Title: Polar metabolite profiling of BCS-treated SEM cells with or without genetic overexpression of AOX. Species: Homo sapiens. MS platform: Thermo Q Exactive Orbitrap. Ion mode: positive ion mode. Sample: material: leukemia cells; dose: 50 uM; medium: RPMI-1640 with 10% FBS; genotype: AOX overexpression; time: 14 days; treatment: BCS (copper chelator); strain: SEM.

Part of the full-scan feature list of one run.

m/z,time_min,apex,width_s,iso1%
522.250,0.23,3.1e4,48,-
130.164,0.25,3.4e4,14,-
312.125,0.35,3.5e4,91,-
206.066,0.37,3.2e4,79,-
272.221,0.82,3.4e4,62,-
250.177,0.82,3.3e4,37,-
156.990,0.82,3.3e4,17,-
370.329,0.82,3.2e4,76,-
225.148,0.82,3.1e4,49,-
665.455,0.82,3.1e4,10,-
127.075,0.87,3.4e4,44,-
266.172,0.94,3.1e4,61,-
182.190,0.96,2.6e5,46,-
258.169,0.96,3.4e4,62,-
199.216,0.98,6.4e4,31,-
140.107,0.98,3.3e4,42,-
380.335,1.03,3.6e4,39,-
183.193,1.03,3.5e4,39,-
179.091,1.11,3.2e4,87,-
211.180,1.27,5.2e4,65,-
115.050,1.27,3.3e4,47,-
400.885,1.32,4.1e4,88,-
161.107,1.48,3.7e4,57,-
146.980,1.61,1.1e5,93,-
339.287,1.71,4.5e5,8,20
387.288,1.71,2.6e5,8,-
909.539,1.71,2.2e5,8,-
179.125,1.71,1.7e5,52,-
862.548,1.71,1.4e5,6,-
448.231,1.71,6.9e4,5,-
336.324,1.73,4.3e5,18,-
241.059,1.73,4.2e5,15,-
280.262,1.73,2.8e5,7,-
653.545,1.73,2.5e5,6,-
932.616,1.73,2.5e5,6,-
930.600,1.73,2.5e5,7,-
928.585,1.73,1.6e5,6,-
341.303,1.73,1.5e5,9,-
810.521,1.73,1.5e5,6,-
575.500,1.73,1.4e5,6,-
651.530,1.73,1.4e5,7,-
87.839,1.76,3.8e5,7,-
880.580,1.76,3.3e5,9,73
100.509,1.76,2.8e5,6,-
865.569,1.76,2.4e5,7,72
599.501,1.76,2.3e5,7,-
686.564,1.76,2.2e5,6,-
863.554,1.76,2.0e5,6,69
655.561,1.76,1.9e5,6,-
943.410,1.76,1.6e5,6,-
637.300,1.78,4.2e5,7,-
646.251,1.78,4.0e5,6,-
722.504,1.78,3.3e5,9,-
436.339,1.78,3.1e5,7,-
688.258,1.78,3.0e5,7,-
692.288,1.78,3.0e5,9,-
85.505,1.78,2.1e5,12,-
611.180,1.78,1.9e5,10,-
85.170,1.78,1.9e5,7,-
824.608,1.81,5.0e5,13,59
85.394,1.81,4.7e5,10,-
820.577,1.81,4.2e5,9,-
884.607,1.81,4.1e5,9,-
92.732,1.81,3.5e5,7,-
429.286,1.81,3.5e5,7,-
89.617,1.81,3.0e5,6,-
92.508,1.81,3.0e5,7,-
648.624,1.81,2.7e5,25,-
83.616,1.81,2.7e5,13,-
190.049,1.81,2.6e5,7,-
88.288,1.81,2.3e5,9,-
443.303,1.81,2.1e5,4,-
759.212,1.81,2.1e5,6,-
415.271,1.81,2.1e5,6,-
80.502,1.81,1.6e5,7,-
338.340,1.83,4.8e5,9,-
716.517,1.83,4.2e5,15,64
87.062,1.83,4.0e5,7,-
728.552,1.83,4.0e5,19,-
449.147,1.83,3.6e5,7,-
742.567,1.83,3.5e5,16,50
728.516,1.83,3.4e5,10,-
92.956,1.83,3.0e5,9,-
817.642,1.83,2.9e5,22,-
89.840,1.83,2.8e5,13,-
818.562,1.83,2.7e5,6,-
90.289,1.83,2.6e5,6,-
764.549,1.83,2.5e5,7,-
610.178,1.83,2.3e5,9,-
71.085,1.83,2.0e5,10,-
92.844,1.83,2.0e5,6,-
89.729,1.83,1.8e5,6,-
93.067,1.83,1.8e5,6,-
760.211,1.83,1.7e5,9,-
92.620,1.83,1.5e5,6,-
870.985,1.86,4.8e5,9,-
87.175,1.86,4.6e5,10,-
824.645,1.86,4.4e5,12,64
392.252,1.86,4.3e5,9,-
738.537,1.86,3.9e5,13,-
